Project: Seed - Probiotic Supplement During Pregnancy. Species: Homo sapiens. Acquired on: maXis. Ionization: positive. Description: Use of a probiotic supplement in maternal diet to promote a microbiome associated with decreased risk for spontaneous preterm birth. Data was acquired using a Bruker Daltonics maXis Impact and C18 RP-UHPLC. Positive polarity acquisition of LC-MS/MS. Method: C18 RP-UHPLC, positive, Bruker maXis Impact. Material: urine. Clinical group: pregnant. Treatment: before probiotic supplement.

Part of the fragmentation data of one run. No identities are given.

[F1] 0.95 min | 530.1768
146.061 16
159.091 3
188.072 100
189.075 12
205.099 18
206.102 3

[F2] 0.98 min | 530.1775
144.081 3
146.061 14
159.093 4
188.072 100
189.075 12
205.099 16
206.101 3

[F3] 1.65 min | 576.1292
174.025 45
192.035 46
210.046 38
218.014 90
228.056 15
236.025 100
254.035 84
309.092 16
327.103 38
345.113 16
397.072 88
398.075 21
415.082 77
416.085 18

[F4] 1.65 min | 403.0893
105.035 20
134.061 3
180.042 4
223.142 12
224.031 100
224.146 3
225.034 11
227.126 9
282.073 3
295.104 8
339.094 5

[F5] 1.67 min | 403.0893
105.034 28
180.042 3
223.144 12
224.031 100
225.034 10
227.127 9
295.103 10
339.093 6
383.082 4

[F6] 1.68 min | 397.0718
144.081 32
174.024 88
175.028 10
192.035 100
193.038 6
210.045 60
211.049 5
217.097 10
218.015 43
219.016 5
228.056 27
236.024 44
254.035 40
327.103 6

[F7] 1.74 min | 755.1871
218.014 12
236.025 16
254.035 16
309.092 5
327.104 11
345.114 4
353.083 5
371.092 5
397.072 100
398.075 18
399.076 4
415.082 87
416.086 18
417.088 3

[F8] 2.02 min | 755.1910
259.077 97
260.081 14
277.088 69
287.102 41
303.067 13
321.077 17
339.089 15
344.130 36
479.199 25
491.081 27
509.092 13
523.189 19
567.178 100
568.179 29

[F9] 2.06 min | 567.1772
130.053 6
147.079 7
259.078 100
260.074 13
277.086 65
278.092 13
287.102 9
295.099 6
303.076 36
344.130 25
377.118 8
479.199 8
523.186 6
567.169 12

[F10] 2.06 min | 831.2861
259.077 31
260.080 6
277.087 30
309.084 10
344.131 27
345.131 5
395.125 5
462.175 7
479.197 18
480.202 5
523.188 17
567.177 100
568.180 34
569.182 7

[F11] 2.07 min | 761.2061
232.988 8
287.102 100
288.104 16
309.084 20

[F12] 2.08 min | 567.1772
124.007 4
130.051 11
142.019 5
206.050 6
259.077 100
260.075 15
277.088 80
278.091 12
287.099 4
303.074 39
312.070 4
344.132 18
479.201 5
567.174 12

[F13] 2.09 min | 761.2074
232.987 8
270.075 3
287.102 100
288.105 15
309.084 18
310.088 3

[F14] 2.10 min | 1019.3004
259.078 7
277.088 8
287.102 26
339.090 5
344.128 9
479.198 10
491.081 16
509.089 10
523.188 9
567.177 100
568.180 30
569.183 6
755.190 13
756.192 6

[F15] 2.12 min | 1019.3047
259.077 9
277.088 7
287.103 44
309.082 6
321.080 6
344.132 8
479.198 11
491.079 12
509.092 8
523.186 10
567.177 100
568.180 29
755.189 14
756.197 7

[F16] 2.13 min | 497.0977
130.052 13
153.032 5
158.098 25
169.060 6
188.072 12
214.089 11
231.116 16
232.116 6
232.989 11
265.093 8
270.074 9
287.101 100
288.106 15
309.085 25

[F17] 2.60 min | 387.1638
121.103 5
133.104 6
137.063 6
149.099 12
175.148 6
199.023 4
209.119 5
210.149 17
211.132 100
212.136 11
217.035 3
245.059 3
299.076 7
387.167 14

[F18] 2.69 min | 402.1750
131.050 8
157.125 6
164.079 6
196.132 100
197.138 9
199.022 8
207.140 6
208.132 16
217.032 13
224.040 7
225.114 7
226.142 51
227.126 31
402.175 24

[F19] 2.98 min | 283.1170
91.056 8
109.064 10
117.058 8
120.082 5
130.050 6
130.069 6
143.075 9
168.103 5
207.108 6
223.971 13
225.969 20
265.983 8
283.115 100

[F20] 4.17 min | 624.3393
477.991 5
540.006 11
558.014 5
622.028 100

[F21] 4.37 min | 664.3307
231.143 4
329.185 7
413.271 6
430.298 4
470.287 11
488.299 100
489.302 35
490.307 6
664.330 71

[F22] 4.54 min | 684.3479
139.149 6
141.019 10
159.030 8
163.002 7
177.041 9
181.012 4
199.023 55
217.034 19
355.174 100
356.178 12
445.140 6

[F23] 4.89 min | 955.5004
199.023 13
217.033 5
273.223 4
313.217 9
331.226 5
487.250 3
489.247 100
490.250 26
491.254 5

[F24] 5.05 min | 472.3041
454.295 56
455.296 11
457.298 3
472.303 100

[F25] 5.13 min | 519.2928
95.088 5
149.132 5
157.012 7
163.002 22
163.145 6
175.147 5
181.012 7
199.023 100
200.024 11
203.183 7
217.033 37
285.259 13
286.266 6
519.291 51

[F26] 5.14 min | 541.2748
162.113 12
285.255 4
365.203 4
541.276 100

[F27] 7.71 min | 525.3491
447.294 4
508.443 3
525.350 100

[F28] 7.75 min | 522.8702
273.181 78
507.414 100

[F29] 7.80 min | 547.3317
263.048 10
319.111 30
320.113 9
375.174 100
376.179 26
377.175 3
431.236 27
432.238 11
487.298 10
509.280 33
510.278 6

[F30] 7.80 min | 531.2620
263.044 3
319.111 2
375.172 11
376.173 5
531.263 100

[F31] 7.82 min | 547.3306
263.047 6
319.113 22
320.115 7
375.174 100
376.178 23
377.177 4
431.237 33
432.240 9
487.294 8
509.278 27
510.285 8

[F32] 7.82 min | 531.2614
263.048 3
278.251 8
319.111 5
320.113 3
375.176 14
487.291 2
531.263 100

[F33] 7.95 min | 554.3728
164.922 3
447.292 3
551.632 5
554.369 100

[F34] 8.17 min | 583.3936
583.393 100
583.893 64

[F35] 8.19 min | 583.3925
283.267 2
447.298 2
581.395 2
583.393 100

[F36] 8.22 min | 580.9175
447.296 84
505.334 100

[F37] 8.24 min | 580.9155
128.956 54
215.129 47
389.255 50
447.291 100

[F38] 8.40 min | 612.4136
283.269 4
389.252 3
612.415 100

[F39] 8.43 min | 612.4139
81.033 2
301.212 2
331.215 1
389.242 1
390.257 1
447.297 3
609.343 1
610.339 2
610.579 1
612.415 100

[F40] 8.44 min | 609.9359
117.093 38
175.135 38
283.265 51
295.183 30
331.215 100
389.249 52
563.388 38

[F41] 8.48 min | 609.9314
283.268 100
447.289 45
505.343 44

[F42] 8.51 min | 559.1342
132.991 2
559.132 100

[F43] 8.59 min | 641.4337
283.266 12
311.299 7
641.434 100

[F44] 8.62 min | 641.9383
80.951 3
283.267 9
312.301 3
447.294 5
641.937 100

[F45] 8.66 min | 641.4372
80.948 1
82.944 1
175.135 2
184.893 1
244.171 1
283.264 2
389.251 2
621.417 2
638.608 2
641.438 100

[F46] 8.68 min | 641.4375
283.270 2
311.298 2
563.374 1
622.435 1
638.605 1
641.438 100

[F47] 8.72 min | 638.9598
311.297 100
312.303 97

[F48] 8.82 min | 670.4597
311.299 3
670.461 100

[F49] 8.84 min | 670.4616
390.260 1
447.294 1
448.297 2
505.334 2
621.430 1
670.461 100

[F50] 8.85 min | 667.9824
121.018 42
175.136 40
233.178 48
311.304 100
312.298 37
313.307 42
505.322 35

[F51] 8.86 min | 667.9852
184.894 43
255.161 29
283.263 23
311.301 100
389.267 29
392.440 33
447.301 47
448.306 25
505.349 42
563.381 37

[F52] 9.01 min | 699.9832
699.480 100
699.979 66

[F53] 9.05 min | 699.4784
90.979 1
311.298 1
389.254 2
447.292 1
699.480 100

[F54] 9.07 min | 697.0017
175.136 82
215.142 76
447.301 79
505.339 100

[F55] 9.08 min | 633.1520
223.063 1
224.066 1
225.066 1
281.055 1
299.071 1
300.062 1
301.064 1
311.301 1
355.068 1
356.073 2
357.073 2
358.068 1
373.096 1
633.151 100

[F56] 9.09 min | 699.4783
389.256 2
679.456 1
699.479 100

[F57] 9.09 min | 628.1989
207.036 10
223.064 31
224.066 12
225.046 17
267.003 27
281.051 18
285.011 33
299.064 30
300.069 11
355.073 100
356.072 46
357.066 17
359.030 24
371.107 21

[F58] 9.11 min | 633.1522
301.061 3
633.150 100

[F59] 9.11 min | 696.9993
311.299 100
694.612 87
695.415 77

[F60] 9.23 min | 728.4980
184.891 2
284.813 4
728.500 100

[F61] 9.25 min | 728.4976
117.092 2
342.779 2
344.794 2
447.297 2
505.340 2
669.178 2
728.499 100

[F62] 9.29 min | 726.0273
117.093 34
184.892 58
337.108 100
389.255 83
447.304 28
622.430 30

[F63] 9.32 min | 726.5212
157.105 65
242.854 76
337.104 100

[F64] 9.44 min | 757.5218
505.341 3
757.519 100

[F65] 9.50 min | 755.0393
141.073 100

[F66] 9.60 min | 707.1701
225.066 1
281.052 1
285.009 1
301.058 1
355.073 1
356.067 1
357.073 2
358.073 2
359.035 1
360.032 1
361.021 1
373.101 1
431.090 1
707.172 100

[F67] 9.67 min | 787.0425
447.295 4
787.045 100

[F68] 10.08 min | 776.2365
223.066 39
281.054 18
285.014 18
299.063 38
341.023 17
355.072 100
356.074 31
357.074 17
359.033 29
360.035 13
371.104 40
372.104 15
373.093 12
429.090 29

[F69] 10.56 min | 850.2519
223.067 18
281.053 22
285.012 15
297.085 10
299.065 26
341.020 21
355.072 100
356.072 26
357.071 19
359.031 24
371.103 34
372.105 9
429.091 23
430.095 9

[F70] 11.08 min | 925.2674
223.063 15
281.054 12
285.013 11
299.066 15
341.022 17
355.070 100
356.074 36
357.070 14
359.032 30
371.103 49
372.107 17
373.095 15
429.089 23
430.085 12

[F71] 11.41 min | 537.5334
129.989 4
281.298 15
282.282 100
283.287 19
299.307 15
318.793 12
319.796 7
336.813 4
337.808 4
363.793 5
381.811 6
408.784 10
426.803 7
453.786 5

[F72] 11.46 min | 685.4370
685.274 1
685.436 100
